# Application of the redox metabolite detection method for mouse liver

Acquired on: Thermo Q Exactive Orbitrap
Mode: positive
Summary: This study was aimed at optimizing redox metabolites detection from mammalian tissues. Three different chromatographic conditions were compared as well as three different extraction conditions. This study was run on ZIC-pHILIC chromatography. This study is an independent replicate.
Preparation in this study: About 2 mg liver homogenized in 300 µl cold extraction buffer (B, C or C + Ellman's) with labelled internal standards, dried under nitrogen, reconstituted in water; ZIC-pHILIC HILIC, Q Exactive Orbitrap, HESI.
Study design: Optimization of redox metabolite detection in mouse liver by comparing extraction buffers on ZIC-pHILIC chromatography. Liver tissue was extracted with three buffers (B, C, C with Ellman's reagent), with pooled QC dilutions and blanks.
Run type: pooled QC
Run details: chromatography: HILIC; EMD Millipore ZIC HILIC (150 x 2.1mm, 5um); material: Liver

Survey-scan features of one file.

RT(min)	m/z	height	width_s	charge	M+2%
17.52	128.954	5.2e5	12	-	-
17.54	135.102	6.4e5	92	-	-
18.25	74.097	1.8e6	17	-	-
18.30	128.954	6.6e5	15	-	-
18.40	128.954	7.4e5	6	-	-
18.78	135.102	6.2e5	35	-	-
18.95	135.102	6.4e5	77	-	-
19.13	128.954	2.0e6	30	-	-
19.20	202.922	2.4e5	68	-	-
19.23	128.954	3.1e6	6	-	-
19.48	128.954	5.6e6	15	-	-
19.61	168.946	7.3e5	45	-	-
19.68	128.954	6.7e6	14	-	-
19.68	486.839	3.4e5	38	-	-
19.68	318.900	2.4e5	42	-	-
19.71	380.874	6.2e5	41	-	-
19.71	446.846	5.6e5	39	1	-
19.71	552.811	3.8e5	35	1	-
19.76	234.918	1.6e6	45	-	-
19.76	274.910	1.5e6	42	-	-
19.78	340.882	7.8e5	42	1	-
19.86	144.927	2.6e5	8	-	-
20.03	250.892	4.2e5	12	-	-
20.03	290.884	3.9e5	11	-	-
20.06	144.928	1.8e6	15	-	-
20.06	184.920	2.4e5	12	-	-
20.11	306.858	2.4e5	11	-	-
20.13	266.865	3.6e5	12	-	-
20.16	176.875	1.0e6	6	-	-
20.18	282.839	3.7e5	18	-	-
20.21	94.930	3.8e5	9	-	-
20.36	298.813	4.4e5	47	-	-
20.54	94.930	7.8e5	29	-	-
20.59	314.787	4.7e5	33	-	-
20.59	232.842	2.4e5	36	-	-
20.61	176.875	3.6e6	29	-	-
20.64	178.873	7.6e5	39	-	-
